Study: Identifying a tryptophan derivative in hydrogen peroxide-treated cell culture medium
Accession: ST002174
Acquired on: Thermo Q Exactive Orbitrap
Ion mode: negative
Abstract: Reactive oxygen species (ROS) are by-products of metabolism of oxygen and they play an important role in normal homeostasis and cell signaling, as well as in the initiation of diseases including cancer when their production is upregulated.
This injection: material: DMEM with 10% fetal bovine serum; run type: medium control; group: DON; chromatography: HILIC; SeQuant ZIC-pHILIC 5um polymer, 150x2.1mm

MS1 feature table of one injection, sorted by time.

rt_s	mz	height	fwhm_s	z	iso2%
878	136.9390	2.2e5	19	1	16
878	236.8833	1.7e5	15	-	-
878	330.8421	1.7e5	20	-	-
878	97.9631	1.6e5	12	-	-
878	218.9047	1.5e5	23	-	-
878	79.9562	1.4e5	12	-	-
878	198.9182	8.0e4	16	-	-
878	98.9728	6.5e4	15	-	-
878	156.9383	5.2e4	15	-	-
878	256.8900	4.7e4	15	-	-
878	308.0480	4.6e4	16	-	-
878	120.9367	4.4e4	24	-	-
878	96.6970	4.0e4	10	-	-
878	97.2215	3.4e4	11	-	-
878	353.5452	3.1e4	14	-	-
878	196.9721	3.1e4	8	-	-
878	133.8870	2.7e4	14	-	-
878	390.8628	2.4e4	15	-	-
878	156.9259	2.4e4	23	-	-
879	97.0110	2.0e5	11	-	-
879	114.9352	1.2e5	105	-	-
879	97.0282	7.4e4	7	-	-
879	100.9590	5.2e4	14	-	-
879	96.8919	4.8e4	10	-	-
879	272.9048	3.4e4	19	-	-
879	217.9084	3.3e4	22	-	-
879	186.9981	2.6e4	19	-	-
879	97.0453	2.6e4	5	-	-
879	259.8393	2.5e4	19	-	-
879	353.5414	2.4e4	16	-	-
881	412.8444	7.1e4	19	-	-
881	232.8831	6.6e4	31	-	-
881	180.9417	5.2e4	28	-	-
881	136.9515	4.8e4	22	-	-
881	214.8321	2.9e4	7	-	-
881	102.0550	2.5e4	572	-	-
882	905.0731	2.6e4	12	-	-
883	290.9677	2.8e4	9	-	-
885	434.8142	4.6e4	20	-	-
885	450.7917	4.2e4	20	-	-
886	336.8591	2.0e5	15	-	-
886	456.8088	4.8e4	13	-	-
886	338.8547	2.9e4	24	-	-
886	294.8866	2.7e4	28	-	-
886	450.8010	2.5e4	8	-	-
886	330.8508	2.5e4	26	-	-
887	94.9966	4.2e4	13	-	-
887	352.8240	3.2e4	7	-	-
887	336.8466	2.8e4	9	-	-
889	173.0083	1.6e5	11	1	-
889	129.0183	6.3e4	11	-	-
889	85.0284	4.7e4	23	-	-
889	94.9630	4.5e4	11	-	-
889	296.9218	4.4e4	7	-	-
889	254.9911	4.2e4	12	-	-
889	238.8786	3.2e4	9	-	-
889	254.8562	3.2e4	8	-	-
889	336.8682	3.1e4	9	-	-
889	374.8992	2.8e4	8	-	-
889	358.8411	2.6e4	7	-	-
889	352.8330	2.5e4	9	-	-
889	196.8845	2.4e4	8	-	-
890	96.9769	9.8e4	13	-	-
890	216.9185	8.9e4	43	-	-
890	238.8911	8.2e4	13	-	-
890	176.9318	5.0e4	37	-	-
890	272.9145	4.4e4	8	-	-
890	187.0241	4.1e4	9	-	-
890	260.8733	3.6e4	13	-	-
890	352.9590	3.6e4	7	-	-
890	218.9440	3.1e4	8	-	-
891	96.9421	1.5e5	7	-	-
891	158.9337	1.1e5	61	-	-
891	105.0447	5.1e4	38	-	-
891	68.0130	4.1e4	21	-	-
891	192.9094	3.5e4	95	-	-
891	177.0774	3.3e4	32	-	-
891	189.0776	3.3e4	23	-	-
891	253.9142	3.0e4	12	-	-
891	161.0461	2.6e4	20	-	-
893	109.0396	2.4e5	30	1	-
893	145.0510	1.2e5	19	-	-
893	163.0617	1.0e5	25	-	-
893	131.0352	9.4e4	19	-	-
893	122.0349	9.4e4	25	-	-
893	136.0506	8.6e4	19	-	-
893	148.0507	8.1e4	26	-	-
893	121.0509	7.3e4	28	-	-
893	133.0509	6.3e4	16	-	-
893	110.0349	6.0e4	28	-	-
893	150.0663	5.1e4	26	-	-
893	108.0192	4.6e4	19	-	-
893	130.0400	4.1e4	26	-	-
893	171.0668	3.9e4	18	-	-
893	157.0511	3.8e4	8	-	-
893	159.0669	3.8e4	18	-	-
893	149.0459	3.7e4	25	-	-
893	118.0400	3.7e4	19	-	-
893	138.0663	3.5e4	19	-	-
893	162.0664	3.5e4	33	-	-
893	95.0240	3.2e4	28	-	-
893	202.0729	2.6e4	19	-	-
893	172.0622	2.4e4	19	-	-
894	120.0557	6.4e4	26	-	-
894	272.9218	5.5e4	16	-	-
894	330.8924	3.6e4	15	-	-
894	147.0667	3.6e4	30	-	-
894	90.0087	3.6e4	16	-	-
895	348.9029	2.0e5	16	1	11
895	132.0557	1.5e5	25	1	-
895	271.9250	6.1e4	16	1	-
897	91.0389	9.4e4	11	-	-
898	174.9462	1.3e5	90	-	-
898	166.9978	2.7e4	15	-	-
900	175.0240	7.3e4	11	-	-
900	157.0513	3.3e4	22	-	-
900	118.9505	3.1e4	150	-	-
901	133.0132	3.5e4	73	-	-
901	139.0061	3.4e4	65	-	-
902	171.0670	3.4e4	7	-	-
902	238.9007	3.1e4	75	-	-
904	170.9961	5.0e4	100	-	-
904	93.0179	4.3e4	19	-	-
906	252.9242	4.9e4	39	-	-
909	91.0390	8.4e4	11	-	-
909	154.0613	2.6e4	137	-	-
912	96.9419	4.0e4	33	-	-
916	91.0389	8.0e4	7	-	-
916	224.9060	2.8e4	241	-	-
922	93.0179	5.3e4	6	-	-
923	158.9432	4.8e4	229	-	-
926	152.9262	3.8e4	174	-	-
926	176.9413	2.9e4	194	-	-
927	136.9486	3.6e4	150	-	-
927	192.9190	3.1e4	230	-	-
929	304.0611	3.5e4	11	-	-
930	154.9647	2.1e5	13	-	-
930	191.0191	1.0e5	72	-	-
930	305.0582	2.6e4	12	-	-
931	136.9611	2.8e4	134	-	-
938	93.0179	4.6e4	15	-	-
942	91.0390	1.0e5	17	-	-
944	208.9341	1.6e5	100	-	-
944	210.9312	6.2e4	103	-	-
945	94.9631	4.7e4	12	-	-
945	286.9121	3.2e4	96	-	-
948	132.8668	5.9e4	92	-	-
948	166.9647	2.5e4	14	-	-
949	94.9919	1.3e5	72	-	-
949	91.0389	9.4e4	7	-	-
949	193.0109	3.9e4	12	-	-
951	192.5124	4.8e4	12	-	-
952	94.9966	5.1e4	17	-	-
952	129.0183	2.7e4	14	-	-
955	91.0389	9.7e4	10	-	-
955	336.8986	2.9e4	136	1	-
956	93.0179	5.2e4	19	-	-
960	91.0290	8.6e4	22	-	-
960	234.8719	2.8e4	14	-	-
962	237.8710	3.3e4	14	-	-
963	240.8706	5.1e4	14	-	-
963	93.0178	4.9e4	8	-	-
963	238.8699	3.4e4	13	-	-
970	94.9631	4.6e4	8	-	-
970	171.0670	3.1e4	17	-	-
974	91.0389	1.0e5	14	-	-
974	194.9392	4.6e4	111	-	-
974	224.9156	2.8e4	223	-	-
977	93.0178	4.7e4	11	-	-
980	91.0389	9.9e4	15	-	-
985	159.0668	4.0e4	7	-	-
985	171.0670	3.3e4	8	-	-
985	177.0775	3.1e4	30	-	-
985	138.0663	3.1e4	57	-	-
994	91.0389	9.6e4	12	-	-
994	171.0670	4.5e4	7	-	-
997	272.8834	5.8e4	86	-	-
1002	132.0557	1.5e5	17	1	-
1002	92.0243	1.4e5	58	-	-
1002	145.0510	1.4e5	15	1	-
1002	91.0290	1.2e5	36	-	-
1002	131.0353	1.2e5	15	-	-
1002	136.0506	1.2e5	14	-	-
1002	163.0617	1.1e5	17	-	-
1002	148.0507	1.1e5	15	-	-
1002	122.0349	1.0e5	15	-	-
1002	110.0349	7.0e4	35	-	-
1002	133.0509	6.9e4	15	-	-
1002	108.0192	6.2e4	23	-	-
1002	134.0350	6.1e4	15	-	-
1002	82.0400	6.0e4	61	-	-
1002	130.0400	5.9e4	15	-	-
1002	68.0130	5.7e4	37	-	-
1002	157.0511	5.4e4	7	-	-
1002	105.0447	5.3e4	54	-	-
1002	175.0619	5.1e4	15	-	-
1002	159.0669	4.9e4	15	-	-
1002	123.0553	4.8e4	69	-	-
1002	90.0087	4.5e4	15	-	-
1002	118.0400	4.4e4	15	-	-
1002	149.0460	4.4e4	47	-	-
1002	147.0667	4.3e4	17	-	-
1002	95.0240	4.0e4	35	-	-
1002	171.0670	3.9e4	15	-	-
1002	121.0397	3.8e4	17	-	-
1002	107.0240	3.8e4	17	-	-
1002	189.0776	3.6e4	15	-	-
1002	162.0664	3.5e4	47	-	-
1002	111.0553	3.4e4	66	-	-
1002	97.0396	3.4e4	58	-	-
1002	187.0620	3.3e4	12	-	-
1002	172.0621	3.2e4	14	-	-
1002	116.0244	2.9e4	7	-	-
1002	160.0507	2.9e4	14	-	-
1002	161.0463	2.9e4	12	-	-
1002	202.0729	2.8e4	15	-	-
1005	94.9625	4.9e4	18	-	-
1008	121.0509	7.8e4	17	-	-
1008	120.0557	6.6e4	35	-	-
1008	150.0663	5.1e4	47	-	-
1008	94.9967	4.9e4	36	-	-
1008	157.0511	4.9e4	5	-	-
1008	124.0506	4.8e4	62	-	-
1008	186.0779	4.8e4	32	-	-
1008	137.0347	3.2e4	383	-	-
1008	190.0728	2.6e4	17	-	-
1008	216.0887	2.5e4	23	-	-
1010	194.9391	4.5e4	7	-	-
1017	194.9392	5.0e4	21	-	-
1020	209.0087	2.2e5	11	1	-
1021	165.0185	9.5e4	205	1	-
1021	91.0290	8.7e4	14	-	-
1021	171.0668	3.3e4	14	-	-
1027	195.9052	5.3e4	86	-	-
1031	117.9276	3.9e4	83	-	-
1033	131.9928	2.6e4	13	-	-
1037	93.0179	5.3e4	61	-	-
1040	145.0511	6.1e4	12	-	-
1040	131.0353	4.0e4	11	-	-
1045	131.0816	1.6e5	29	1	-
1045	91.0389	1.1e5	44	-	-
1045	94.9962	5.3e4	33	-	-
1048	194.9392	5.2e4	72	-	-
1048	94.9967	4.8e4	8	-	-
1051	93.0178	4.8e4	12	-	-
1056	93.0178	5.0e4	6	-	-
1057	91.0290	2.7e4	10	-	-
1063	94.9631	4.8e4	11	-	-
1064	276.9317	2.4e4	295	-	-
1071	114.9352	1.0e5	112	-	-
1073	93.0179	5.3e4	6	-	-
1073	94.9625	5.1e4	15	-	-
1076	310.9022	3.9e4	208	-	-
1077	232.9244	1.5e5	426	-	-
1077	132.8669	3.5e4	15	-	-
1077	152.9702	3.0e4	230	-	-
1078	233.9240	2.6e4	331	-	-
1083	114.9352	9.1e4	22	-	-
1085	98.9657	7.0e4	131	-	-
1085	150.9372	2.6e4	243	-	-
1087	262.9075	3.6e4	122	-	-
1088	272.8834	7.6e4	21	-	-
1089	114.9331	2.7e4	17	-	-
1091	195.9053	8.3e4	18	1	-
1092	117.9276	6.5e4	18	-	-
1092	94.9964	5.3e4	43	-	-
1094	74.9927	2.2e5	245	-	-
1096	246.9298	3.3e4	147	-	-
1099	118.0400	4.0e4	13	-	-
1099	130.0401	3.7e4	39	-	-
1099	177.0775	3.1e4	47	-	-
1099	188.9537	2.6e4	117	-	-
1100	132.0557	1.1e5	40	-	-
1100	163.0617	8.5e4	47	-	-
1100	122.0349	8.5e4	40	-	-
1100	91.0290	8.1e4	40	-	-
1100	148.0507	7.0e4	40	-	-
1100	133.0510	5.7e4	40	-	-
1100	121.0509	5.5e4	14	-	-
1100	120.0557	4.7e4	55	-	-
1100	186.0779	4.1e4	35	-	-
1100	123.0553	3.8e4	79	-	-
1100	150.0664	3.7e4	47	-	-
1100	157.0513	3.4e4	40	-	-
1100	149.0460	3.4e4	56	-	-
1100	147.0667	3.3e4	47	-	-
1100	159.0670	3.2e4	39	-	-
1100	189.0777	3.1e4	13	-	-
1100	121.0397	2.9e4	62	-	-
1100	162.0665	2.8e4	22	-	-
1100	172.0621	2.8e4	8	-	-
1102	180.9574	8.0e4	182	-	-
1102	90.0088	3.4e4	14	-	-
1102	171.0671	3.3e4	25	-	-
1103	91.0389	1.1e5	74	-	-
1107	138.0663	2.9e4	42	-	-
1112	94.9961	5.1e4	13	-	-
1112	148.9610	4.1e4	208	-	-
1113	114.9320	8.1e4	11	-	-
1119	92.0243	9.6e4	153	-	-
1119	145.0511	9.4e4	40	-	-
1119	131.0353	8.6e4	24	-	-
1119	107.0433	5.1e4	39	-	-
1119	134.0350	4.8e4	42	-	-
1119	110.0349	4.4e4	47	-	-
1119	194.9392	4.3e4	25	-	-
1119	108.0193	3.9e4	47	-	-
1119	105.0447	3.9e4	42	-	-
1119	76.9902	2.9e4	565	-	-
1121	136.0507	7.4e4	40	-	-
1121	68.0130	4.1e4	14	-	-
1123	109.0396	1.9e5	60	-	-
1123	175.0619	3.4e4	47	-	-
1123	95.0240	2.7e4	60	-	-
1130	94.9963	5.3e4	17	-	-
1131	91.0389	1.2e5	11	-	-
1133	80.9641	7.7e4	110	-	-
1133	265.0571	2.8e4	25	-	-
1135	91.0389	1.2e5	12	-	-
1135	91.0290	6.2e4	92	-	-
1135	194.9392	4.2e4	16	-	-
1137	219.0659	6.7e4	27	-	-
1137	94.9967	4.2e4	17	-	-
1137	91.0053	2.5e4	8	-	-
1137	171.0670	2.4e4	22	-	-
1138	203.0882	7.2e4	28	1	15
1139	319.0635	1.6e5	23	-	-
1139	185.0900	1.2e5	28	1	-
1139	313.1859	5.4e4	27	1	-
1139	229.0803	5.4e4	27	-	-
1139	243.0811	2.9e4	32	-	-
1139	193.1043	2.7e4	24	-	-
1139	265.0478	2.4e4	24	-	-
1140	114.9352	1.1e5	107	-	-
1140	94.9631	5.2e4	61	-	-
1142	146.9650	8.7e4	29	-	-
1142	285.0382	3.2e4	32	-	-
1142	327.0779	2.9e4	23	-	-
1144	251.0624	3.3e4	28	-	-
1144	291.0552	2.7e4	27	-	-
1144	321.1999	2.5e4	23	-	-
1146	93.0178	6.2e4	32	-	-
1147	94.9624	5.3e4	13	-	-
1151	94.9961	5.5e4	20	-	-
1152	174.9541	9.4e4	382	-	-
1152	194.9392	4.7e4	12	-	-
1154	91.0389	1.2e5	11	-	-
1166	91.0389	1.1e5	12	-	-
1169	84.0080	1.3e5	115	-	-
1173	94.9624	4.8e4	7	-	-
1176	94.9966	4.7e4	11	-	-
1181	94.9962	5.3e4	27	-	-
1195	173.0617	2.4e4	16	-	-
1196	195.0857	2.0e5	28	-	-
1196	91.0389	1.2e5	17	-	-
1196	146.9650	6.9e4	44	-	-
1199	83.0240	1.4e5	111	-	-
1199	235.0786	5.4e4	32	-	-
1200	156.0769	3.3e4	21	-	-
1201	229.0616	4.4e4	28	-	-
1201	174.1006	3.4e4	21	-	-
1201	213.0839	3.2e4	28	-	-
1201	155.9461	2.7e4	387	-	-
1201	369.1984	2.6e4	17	-	-
1203	182.1086	7.1e4	26	-	-
1203	178.0590	3.4e4	30	-	-
1203	245.0870	3.1e4	34	-	-
1203	182.1149	2.8e4	26	-	-
1204	138.0924	1.6e5	23	-	-
1204	173.9567	1.5e5	488	-	-
1204	205.0941	1.2e5	27	-	-
1204	94.9966	5.1e4	21	-	-
1204	379.2067	3.1e4	20	-	-
1205	239.0700	2.7e4	29	-	-
1205	253.0768	2.5e4	30	-	-
1209	108.0192	3.7e4	29	-	-
1209	177.0775	2.6e4	21	-	-
1210	94.9961	5.4e4	18	-	-
1212	91.0389	1.2e5	5	-	-
1213	236.9530	2.9e4	433	-	-
1217	313.9312	1.0e5	436	1	-
1218	91.0389	1.2e5	23	-	-
1220	94.9625	4.9e4	32	-	-
1222	118.9172	2.4e4	38	-	-
1237	91.0290	3.9e4	32	-	-
1247	93.0178	5.7e4	7	-	-
1247	94.9966	5.0e4	22	-	-
1247	194.9393	4.1e4	54	-	-
1254	91.0389	1.3e5	30	-	-
1255	93.0178	5.7e4	10	-	-
1256	94.9625	4.7e4	32	-	-
1258	194.9392	3.7e4	6	-	-
1268	93.0179	6.1e4	21	-	-
1268	194.9393	3.9e4	79	-	-
1279	188.9537	2.8e4	197	-	-
1287	93.0179	5.9e4	12	-	-
1290	174.9547	5.0e4	10	-	-
1295	91.0389	1.4e5	59	-	-
1297	83.0240	8.2e4	44	-	-
1297	93.0179	5.2e4	7	-	-
